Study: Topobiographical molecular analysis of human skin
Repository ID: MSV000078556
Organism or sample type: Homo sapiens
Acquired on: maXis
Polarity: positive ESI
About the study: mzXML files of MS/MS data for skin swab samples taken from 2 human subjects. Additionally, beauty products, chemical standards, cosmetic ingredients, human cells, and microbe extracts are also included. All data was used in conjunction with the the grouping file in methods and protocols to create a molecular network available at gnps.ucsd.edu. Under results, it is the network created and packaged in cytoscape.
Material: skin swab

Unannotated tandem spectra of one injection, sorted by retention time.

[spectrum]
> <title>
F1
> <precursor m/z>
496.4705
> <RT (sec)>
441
#Product m/z	rel_int
133.086	11
177.112	8
221.139	4
283.175	18
285.278	12
329.304	7
413.323	4
414.327	3
479.395	100
480.398	23
481.400	5

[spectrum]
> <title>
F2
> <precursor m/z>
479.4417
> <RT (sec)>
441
#Product m/z	rel_int
93.066	10
111.118	10
119.082	10
125.136	13
127.148	15
133.085	100
177.112	51
195.124	14
197.229	15
221.139	20
239.150	20
240.152	10
241.247	16
243.147	10
265.167	12
283.175	80
285.282	35
329.305	12
330.305	12
355.302	11
435.368	15
460.350	14

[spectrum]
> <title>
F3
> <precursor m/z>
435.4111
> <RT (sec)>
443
#Product m/z	rel_int
111.118	13
114.099	8
127.147	14
131.086	13
133.086	100
134.091	11
151.097	13
152.101	9
171.103	8
177.111	46
178.117	11
195.122	19
197.096	9
197.225	22
221.139	23
239.148	69
240.147	12
241.254	18
277.128	9
285.280	20
391.341	15
433.322	12

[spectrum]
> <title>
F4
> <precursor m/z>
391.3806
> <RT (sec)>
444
#Product m/z	rel_int
113.135	5
114.139	5
127.147	6
133.085	53
134.088	17
141.161	5
151.096	12
172.035	6
177.111	24
178.114	8
195.123	100
195.197	5
196.127	10
197.223	8
209.052	5
237.157	6
241.129	5
241.250	7
285.276	20
286.287	6
329.309	12
365.751	6

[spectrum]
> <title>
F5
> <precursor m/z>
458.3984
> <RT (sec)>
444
#Product m/z	rel_int
107.084	72
115.056	93
148.062	72
149.058	72
153.122	72
182.066	79
187.101	72
213.163	79
271.153	83
281.248	83
310.042	93
315.219	76
325.201	90
331.151	79
364.414	100
377.294	93
381.352	79
397.197	83
439.364	76
441.328	83
442.325	93
453.150	79

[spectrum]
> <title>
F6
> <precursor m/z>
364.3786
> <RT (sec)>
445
#Product m/z	rel_int
107.069	4
133.086	15
151.097	100
152.099	5
197.223	3
241.254	3
243.095	4
285.278	4
347.315	54
348.318	13

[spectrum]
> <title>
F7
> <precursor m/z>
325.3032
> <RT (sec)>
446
#Product m/z	rel_int
123.112	79
137.133	89
142.030	75
147.115	68
149.063	86
154.135	75
213.023	75
219.032	71
235.140	100
235.168	71
263.233	71
267.269	79
285.273	86
289.220	86
310.323	86
311.298	57
323.218	86
323.250	82

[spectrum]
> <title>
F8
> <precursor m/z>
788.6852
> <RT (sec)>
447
#Product m/z	rel_int
98.973	20
115.117	37
138.089	21
173.157	100
174.159	20
224.804	24
231.196	58
232.203	23
233.175	20
243.103	20
273.193	22
289.230	30
313.237	23
344.279	23
347.275	37
347.333	28
365.137	34
479.319	23
497.347	21
771.593	37
772.595	51
786.536	25

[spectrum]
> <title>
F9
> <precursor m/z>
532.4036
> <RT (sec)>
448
#Product m/z	rel_int
95.087	8
119.084	15
133.083	11
149.131	8
239.153	10
241.244	8
241.998	8
261.144	8
283.229	8
285.278	10
314.279	11
329.304	11
412.802	9
435.369	100
436.373	43
437.367	19
451.189	8
452.395	92
453.400	30
454.401	15
513.382	12
529.369	9

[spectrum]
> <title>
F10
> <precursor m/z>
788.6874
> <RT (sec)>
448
#Product m/z	rel_int
115.110	56
117.092	44
141.105	44
171.087	42
173.151	86
227.127	67
231.199	100
254.138	42
289.226	40
309.287	46
347.284	65
381.283	39
405.319	40
445.291	47
447.285	42
470.230	51
475.319	40
477.322	49
641.347	44
735.397	46
771.584	79
772.577	60

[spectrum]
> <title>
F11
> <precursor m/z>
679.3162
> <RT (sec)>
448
#Product m/z	rel_int
95.083	4
131.089	4
177.090	4
209.043	4
222.106	4
260.049	4
279.238	4
305.178	4
337.105	42
338.108	9
349.252	5
352.179	4
365.135	100
365.187	4
366.137	28
367.141	5
427.259	4
457.348	16
458.352	5
643.468	5
676.444	7
677.474	5

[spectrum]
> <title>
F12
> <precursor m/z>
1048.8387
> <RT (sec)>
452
#Product m/z	rel_int
141.070	9
177.118	9
217.144	11
227.134	10
243.168	9
291.259	9
305.129	9
309.277	100
310.280	30
310.785	9
311.289	12
341.188	9
367.289	9
381.221	10
394.144	11
395.210	9
540.327	9
693.532	12
727.341	9
799.279	9
815.454	9
931.660	9

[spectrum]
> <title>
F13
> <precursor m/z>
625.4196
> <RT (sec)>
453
#Product m/z	rel_int
177.118	3
279.232	6
293.207	7
315.221	5
374.226	3
437.337	4
439.374	3
524.425	3
545.402	100
546.404	36
547.403	12
623.442	3

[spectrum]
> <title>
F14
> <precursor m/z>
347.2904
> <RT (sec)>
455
#Product m/z	rel_int
123.982	52
151.093	100
151.143	48
163.026	55
228.132	43
301.245	50
325.208	48
345.239	57

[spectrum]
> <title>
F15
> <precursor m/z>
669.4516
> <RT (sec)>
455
#Product m/z	rel_int
100.110	7
105.037	6
107.049	6
110.103	6
111.079	6
125.099	6
133.086	7
221.138	9
257.146	6
276.334	7
279.241	7
283.264	50
284.268	11
338.117	6
365.137	10
405.734	6
586.473	7
589.426	100
590.425	22
591.432	8
653.482	22
654.483	7

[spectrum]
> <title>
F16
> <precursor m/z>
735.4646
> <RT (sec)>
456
#Product m/z	rel_int
134.088	11
139.077	10
193.047	10
207.786	11
219.176	10
243.119	16
249.139	11
270.074	11
279.218	10
281.859	10
337.262	11
365.141	14
375.230	10
421.317	10
615.442	100
616.446	30
617.271	11
617.450	21
633.451	28
634.455	23
635.458	20
718.563	13

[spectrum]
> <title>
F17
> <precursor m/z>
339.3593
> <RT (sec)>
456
#Product m/z	rel_int
79.921	4
111.084	4
113.101	4
153.125	8
157.119	7
160.122	4
163.075	11
167.149	4
177.165	5
195.175	5
199.170	5
209.144	4
209.195	4
233.226	8
261.050	5
265.247	4
279.224	5
303.299	10
307.180	8
321.315	8
331.173	5
337.105	100

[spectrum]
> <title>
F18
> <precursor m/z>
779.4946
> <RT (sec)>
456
#Product m/z	rel_int
95.043	15
142.937	18
146.068	15
149.090	16
170.087	15
200.117	15
227.130	16
231.178	15
249.145	16
337.100	18
365.138	24
453.345	16
505.799	15
659.476	100
660.478	57
661.460	21
677.476	34
678.492	27
679.485	39
680.487	41
777.520	19
779.502	41

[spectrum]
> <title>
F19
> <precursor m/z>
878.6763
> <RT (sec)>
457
#Product m/z	rel_int
91.057	31
129.975	32
139.072	33
173.129	31
175.131	32
183.119	35
227.070	31
245.138	37
251.136	33
365.141	100
366.130	37
398.311	37
521.338	48
537.391	32
595.320	72
781.497	39
874.644	99
874.837	44
875.604	56
876.535	44
876.627	67
876.695	39

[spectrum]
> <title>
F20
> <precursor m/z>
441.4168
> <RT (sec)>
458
#Product m/z	rel_int
95.086	29
107.085	26
109.102	29
147.115	32
151.096	82
157.097	32
171.134	30
191.176	54
193.153	29
201.163	25
205.193	53
217.195	29
285.223	32
401.304	48
402.302	46
404.324	29
405.349	93
406.356	26
423.361	100
425.339	40
439.317	67
439.363	29

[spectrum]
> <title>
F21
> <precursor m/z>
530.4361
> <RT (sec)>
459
#Product m/z	rel_int
109.101	10
121.100	10
143.083	10
161.131	13
185.133	11
191.180	20
203.141	9
203.176	9
209.123	9
215.144	10
233.144	10
245.151	16
327.255	10
435.327	22
453.335	100
454.338	26
455.342	11
487.257	10
495.347	28
509.418	11
513.359	57
514.358	9

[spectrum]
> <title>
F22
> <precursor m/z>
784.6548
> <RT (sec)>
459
#Product m/z	rel_int
95.083	4
97.099	4
109.100	4
121.100	4
177.110	7
184.073	3
197.133	4
221.140	4
309.278	100
310.281	35
335.290	3
353.310	3
442.356	3
733.488	4
767.554	19
768.561	11
781.496	9

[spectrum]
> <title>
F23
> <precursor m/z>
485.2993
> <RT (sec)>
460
#Product m/z	rel_int
112.093	19
137.098	20
142.936	30
157.084	30
184.127	21
213.113	66
231.123	85
293.211	27
313.274	80
314.279	49
395.309	22
425.336	21
441.226	100
442.231	54
443.222	23
452.346	22
453.352	26
467.367	25
469.351	62
470.351	26
482.307	38
482.364	48

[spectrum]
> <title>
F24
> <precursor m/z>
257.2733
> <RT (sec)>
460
#Product m/z	rel_int
101.060	33
103.075	100
104.077	35
111.116	33
117.092	99
121.099	35
123.117	32
125.095	33
131.106	80
135.113	40
145.121	33
149.126	35
159.138	47
163.076	35
173.150	51
181.151	35
201.189	51
215.202	28
219.211	31
237.217	31
238.228	36
247.228	33

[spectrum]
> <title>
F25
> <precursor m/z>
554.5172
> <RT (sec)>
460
#Product m/z	rel_int
133.085	22
134.092	5
141.112	7
177.112	18
211.239	4
212.125	4
221.144	10
283.173	6
299.294	12
300.293	5
313.197	9
327.203	24
343.321	12
344.321	6
447.290	4
449.391	5
472.371	5
537.435	100
538.442	45
539.444	7
551.380	5
552.325	8

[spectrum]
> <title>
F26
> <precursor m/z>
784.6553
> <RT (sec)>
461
#Product m/z	rel_int
123.116	12
127.108	11
133.084	12
133.100	13
175.131	11
179.170	11
209.201	10
215.103	12
259.162	13
287.178	10
309.279	100
310.284	25
337.098	10
337.125	11
339.284	11
441.223	16
443.239	10
455.286	11
513.267	11
767.556	27
768.574	15
782.599	13

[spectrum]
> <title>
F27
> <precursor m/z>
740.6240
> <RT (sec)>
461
#Product m/z	rel_int
95.085	5
119.086	3
133.087	4
309.278	100
310.280	27
337.105	5
353.213	4
353.300	3
441.350	3
723.530	22
724.530	17
725.533	3
737.439	3

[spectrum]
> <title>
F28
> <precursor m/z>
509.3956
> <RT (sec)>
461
#Product m/z	rel_int
127.106	5
133.088	20
177.112	6
203.138	5
207.990	5
211.246	6
215.179	5
221.140	7
233.223	5
239.238	7
283.173	30
284.181	8
299.293	8
300.298	7
343.314	6
344.320	10
427.350	5
467.337	6
493.409	100
494.416	48
495.414	6
507.331	5

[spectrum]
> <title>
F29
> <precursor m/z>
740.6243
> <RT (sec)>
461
#Product m/z	rel_int
123.079	5
133.090	6
135.116	5
158.048	6
213.093	6
233.084	6
267.157	9
309.182	6
309.280	100
310.283	33
338.107	8
354.223	5
413.315	6
451.243	9
463.259	6
504.262	6
567.154	5
578.446	5
706.542	5
723.524	36
724.531	18
737.493	9

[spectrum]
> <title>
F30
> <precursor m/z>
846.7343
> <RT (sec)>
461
#Product m/z	rel_int
117.090	39
161.135	32
173.153	100
175.140	32
212.116	32
231.194	78
232.202	51
233.175	33
275.146	38
280.119	36
289.236	35
309.211	35
347.284	61
396.405	32
411.310	50
423.798	32
505.352	49
509.335	46
520.250	32
541.441	32
756.526	32
829.624	90

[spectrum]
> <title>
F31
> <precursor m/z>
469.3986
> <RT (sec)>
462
#Product m/z	rel_int
107.083	18
133.086	28
147.121	18
151.098	28
157.085	64
176.104	17
179.108	17
213.110	30
239.151	66
240.150	31
243.165	19
299.294	22
343.315	25
412.333	17
425.345	37
426.352	18
449.383	92
450.387	100
451.384	21
453.383	17
454.343	29
467.324	17

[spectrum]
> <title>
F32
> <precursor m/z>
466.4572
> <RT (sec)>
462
#Product m/z	rel_int
133.086	33
134.092	5
151.082	5
151.099	4
156.092	4
157.086	7
177.111	9
195.122	5
211.237	7
221.141	9
239.149	54
239.237	20
241.156	9
261.153	5
299.296	11
343.317	7
405.340	6
418.139	5
427.350	5
449.383	100
450.385	37
451.388	6

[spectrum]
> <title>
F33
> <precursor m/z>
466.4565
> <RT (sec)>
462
#Product m/z	rel_int
133.086	20
177.112	11
195.121	3
211.245	3
221.137	3
239.149	44
240.155	4
255.269	4
299.295	7
300.295	3
361.332	3
449.382	100
450.386	24
451.393	6

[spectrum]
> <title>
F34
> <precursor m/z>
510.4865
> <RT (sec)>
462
#Product m/z	rel_int
133.087	9
141.157	5
179.111	5
211.238	8
212.243	5
226.043	5
252.145	5
265.167	7
283.176	23
299.291	7
300.296	10
326.267	5
343.314	7
346.826	5
411.294	6
449.348	7
453.334	6
465.390	6
485.810	5
493.408	100
494.414	31
507.385	6

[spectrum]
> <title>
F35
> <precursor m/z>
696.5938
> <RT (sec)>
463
#Product m/z	rel_int
133.082	6
146.095	6
151.114	5
153.130	5
220.210	5
224.093	5
273.162	6
279.726	5
291.840	5
299.195	5
309.278	100
310.280	22
311.289	6
349.222	9
435.307	5
455.375	5
560.307	5
610.880	5
679.500	50
680.501	16
693.446	5
694.458	7

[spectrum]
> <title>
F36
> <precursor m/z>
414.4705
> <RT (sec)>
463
#Product m/z	rel_int
95.087	12
107.070	21
119.086	10
121.104	11
133.083	10
135.118	18
145.106	10
159.117	10
194.206	11
203.176	17
245.185	10
297.262	12
298.267	11
311.701	13
317.303	18
378.409	11
379.298	11
391.185	13
396.418	100
397.365	12
397.425	28
412.352	28

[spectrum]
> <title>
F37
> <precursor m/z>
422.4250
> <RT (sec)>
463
#Product m/z	rel_int
93.070	3
105.070	3
117.094	3
133.088	10
143.075	3
151.097	5
177.112	4
195.122	44
196.124	5
201.164	4
211.244	4
235.180	5
255.267	7
263.165	3
299.294	5
343.295	3
375.320	5
385.312	5
403.319	4
405.357	100
406.361	36
407.358	4

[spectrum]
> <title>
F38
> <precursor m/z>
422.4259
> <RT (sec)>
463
#Product m/z	rel_int
133.087	13
177.111	8
195.123	41
196.127	6
255.269	3
405.357	100
406.361	26
407.364	3

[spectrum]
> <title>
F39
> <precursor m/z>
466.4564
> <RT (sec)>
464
#Product m/z	rel_int
111.114	3
133.086	15
149.017	3
177.114	9
192.114	3
239.148	33
240.148	3
241.153	3
255.265	5
299.293	10
300.291	3
336.176	3
344.320	5
405.359	4
445.371	3
449.383	100
450.385	26
451.325	6
451.391	4

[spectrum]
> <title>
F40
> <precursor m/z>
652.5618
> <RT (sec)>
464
#Product m/z	rel_int
123.082	5
135.117	8
145.106	6
147.118	5
193.111	5
214.160	5
221.133	8
227.128	9
265.159	7
309.194	5
309.277	100
310.283	27
337.106	69
338.108	23
339.108	6
371.232	6
386.253	5
415.233	19
451.345	5
467.344	7
635.472	31
636.474	18

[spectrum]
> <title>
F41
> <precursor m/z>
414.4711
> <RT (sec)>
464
#Product m/z	rel_int
93.068	14
95.086	15
105.067	15
107.089	15
108.093	16
119.082	15
121.099	16
125.059	13
127.075	16
143.073	13
144.071	13
181.115	16
184.079	16
203.177	15
217.120	14
232.141	18
249.133	14
279.228	13
362.776	14
378.403	20
396.420	100
397.421	53

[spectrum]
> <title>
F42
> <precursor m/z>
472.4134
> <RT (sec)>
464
#Product m/z	rel_int
109.065	69
112.050	78
121.099	84
161.140	94
177.086	84
203.190	91
210.111	88
227.190	84
233.078	88
237.154	75
315.228	75
333.239	72
397.310	72
423.328	78
425.336	84
437.334	84
454.342	91
455.374	91
455.698	72
457.359	81
470.360	100
470.444	88

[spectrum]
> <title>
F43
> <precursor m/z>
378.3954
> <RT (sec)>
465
#Product m/z	rel_int
133.086	18
151.096	100
152.098	6
169.194	4
179.107	3
211.241	8
255.268	3
299.295	6
357.199	3
361.331	66
362.333	23
363.343	5

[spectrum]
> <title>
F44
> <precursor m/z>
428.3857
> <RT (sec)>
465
#Product m/z	rel_int
88.971	41
95.050	36
97.103	33
105.072	33
117.070	35
121.099	36
125.134	35
133.063	33
138.983	39
160.061	33
167.082	35
175.113	44
194.118	39
217.123	38
217.199	36
289.159	38
384.189	35
411.366	100
413.346	35
425.303	44
426.200	36
426.289	35

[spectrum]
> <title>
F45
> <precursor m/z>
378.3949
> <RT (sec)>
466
#Product m/z	rel_int
107.089	8
109.102	7
121.101	11
130.998	8
133.086	22
140.002	9
151.096	100
179.109	15
185.011	8
195.129	8
209.084	8
227.234	10
285.280	7
291.205	8
297.132	9
326.148	7
335.149	7
339.185	31
340.180	10
357.195	15
361.330	24
362.334	22

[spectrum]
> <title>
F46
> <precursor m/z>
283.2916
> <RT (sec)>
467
#Product m/z	rel_int
107.085	32
115.076	14
121.102	57
123.117	17
125.096	28
129.089	17
135.116	45
139.111	28
143.106	19
149.132	52
153.127	31
157.157	14
163.148	35
167.142	23
171.137	17
177.164	45
181.160	18
191.179	23
195.173	22
247.241	100
265.253	55
266.256	13

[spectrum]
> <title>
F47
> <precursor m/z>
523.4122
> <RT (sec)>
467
#Product m/z	rel_int
107.087	14
136.124	13
137.097	24
153.056	14
157.097	13
176.142	15
181.019	14
199.108	13
246.150	19
309.278	100
310.285	36
311.197	15
311.284	20
315.287	13
373.346	14
375.300	15
479.341	19
489.364	14
503.393	16
504.405	16
508.388	15
521.348	80

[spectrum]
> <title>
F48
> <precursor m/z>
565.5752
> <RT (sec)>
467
#Product m/z	rel_int
95.084	7
121.099	8
135.118	7
149.131	7
151.151	8
153.128	9
177.161	7
191.180	9
199.168	7
213.186	11
227.201	8
247.243	19
265.169	8
265.253	100
266.256	27
283.263	65
284.267	17
309.277	26
310.285	8
529.499	20
547.421	12
547.502	10

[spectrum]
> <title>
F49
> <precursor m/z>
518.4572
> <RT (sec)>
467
#Product m/z	rel_int
97.101	12
171.100	18
227.126	46
228.130	13
233.956	9
243.119	22
244.131	8
245.138	86
309.280	69
310.281	21
313.275	100
314.273	13
336.182	10
481.347	19
483.367	69
484.372	11
485.370	12
499.389	9
503.394	28
504.398	9
515.365	15
516.381	18

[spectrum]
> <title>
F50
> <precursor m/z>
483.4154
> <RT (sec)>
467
#Product m/z	rel_int
95.050	12
107.109	10
118.077	10
119.079	10
121.101	12
133.084	12
135.080	11
141.115	13
156.102	13
160.988	11
171.103	13
195.124	19
199.086	11
227.127	27
228.124	11
313.318	13
327.286	12
335.155	13
431.354	12
469.455	11
480.348	11
481.357	100

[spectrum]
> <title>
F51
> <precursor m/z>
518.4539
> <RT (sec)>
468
#Product m/z	rel_int
109.103	8
125.096	12
148.091	5
189.113	8
227.129	82
228.132	19
243.121	23
244.124	8
245.139	100
246.144	13
272.257	6
309.278	30
313.273	77
314.279	15
315.280	7
481.352	16
483.369	52
484.369	14
485.378	10
503.389	7
515.374	7
516.373	7

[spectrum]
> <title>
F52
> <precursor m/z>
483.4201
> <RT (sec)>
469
#Product m/z	rel_int
107.083	12
125.100	19
133.036	13
140.158	13
141.113	12
146.104	11
171.101	13
172.103	12
189.115	13
195.125	24
196.126	13
197.149	14
199.100	11
227.129	29
229.139	11
239.240	19
313.286	11
396.251	11
451.340	13
463.096	11
472.821	12
481.352	100

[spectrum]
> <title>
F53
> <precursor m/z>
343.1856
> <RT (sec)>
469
#Product m/z	rel_int
105.033	45
106.039	19
121.101	9
157.099	7
163.075	100
164.078	15
175.160	7
221.227	8
253.250	5
258.231	7
270.166	9
299.262	7
303.157	8
319.073	8
327.266	7
340.193	8
340.391	15
341.273	7
341.396	11

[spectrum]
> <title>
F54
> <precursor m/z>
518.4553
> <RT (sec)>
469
#Product m/z	rel_int
95.090	4
123.081	4
125.095	7
171.102	4
189.114	5
227.127	56
228.131	12
243.123	17
244.126	4
245.139	100
246.142	9
247.136	4
313.273	68
314.276	16
315.290	4
331.283	6
481.350	11
482.350	6
483.366	40
484.371	16
485.372	5
515.372	5

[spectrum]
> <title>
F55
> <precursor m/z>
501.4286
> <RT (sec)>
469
#Product m/z	rel_int
97.101	6
125.095	14
141.091	7
157.119	6
171.106	6
195.118	9
227.128	55
228.133	10
243.119	13
245.137	100
246.143	13
313.273	77
314.276	24
405.364	7
425.338	7
481.268	6
481.350	22
482.352	10
483.367	61
484.368	8
499.338	6
499.389	9

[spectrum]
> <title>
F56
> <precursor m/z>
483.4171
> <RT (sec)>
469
#Product m/z	rel_int
95.084	16
119.090	16
141.112	17
173.127	18
190.116	16
191.099	16
192.106	16
195.121	33
205.012	17
227.124	40
228.123	19
239.150	16
265.124	17
272.251	17
278.292	17
311.245	17
313.276	17
451.370	20
456.309	17
465.380	17
467.372	28
481.362	100

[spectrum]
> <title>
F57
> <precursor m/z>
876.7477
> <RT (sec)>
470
#Product m/z	rel_int
111.082	72
119.084	72
126.099	69
135.121	81
165.129	69
193.133	88
227.137	91
244.158	78
250.254	81
279.091	78
285.123	75
324.280	75
356.307	69
365.132	69
391.684	91
421.174	75
499.366	69
539.323	72
605.467	69
657.995	94
873.575	100
874.554	84

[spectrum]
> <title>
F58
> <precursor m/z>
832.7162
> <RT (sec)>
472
#Product m/z	rel_int
117.090	25
227.055	24
227.137	84
228.129	24
233.175	24
245.144	53
246.138	31
313.276	36
313.316	27
337.100	26
382.211	26
383.309	27
433.314	40
463.263	40
483.365	79
484.364	59
485.368	30
488.265	34
523.358	100
524.372	28
815.612	77
816.611	32

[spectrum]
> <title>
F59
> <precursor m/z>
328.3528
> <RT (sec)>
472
#Product m/z	rel_int
97.106	22
125.132	33
126.135	26
136.122	23
142.130	23
155.885	20
177.166	24
181.193	20
223.203	32
226.229	26
233.230	23
239.240	24
245.038	23
254.278	30
271.225	24
275.195	20
275.272	27
276.274	41
279.115	24
291.076	22
293.286	21
310.312	100

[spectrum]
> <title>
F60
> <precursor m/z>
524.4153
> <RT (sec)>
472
#Product m/z	rel_int
108.091	25
119.084	21
125.103	22
141.086	23
207.176	22
208.096	21
221.190	21
225.076	22
227.128	25
245.137	40
274.246	21
284.327	23
303.222	21
337.108	28
338.903	23
339.290	54
365.132	22
485.258	35
507.416	77
509.386	100
521.371	28
522.598	24
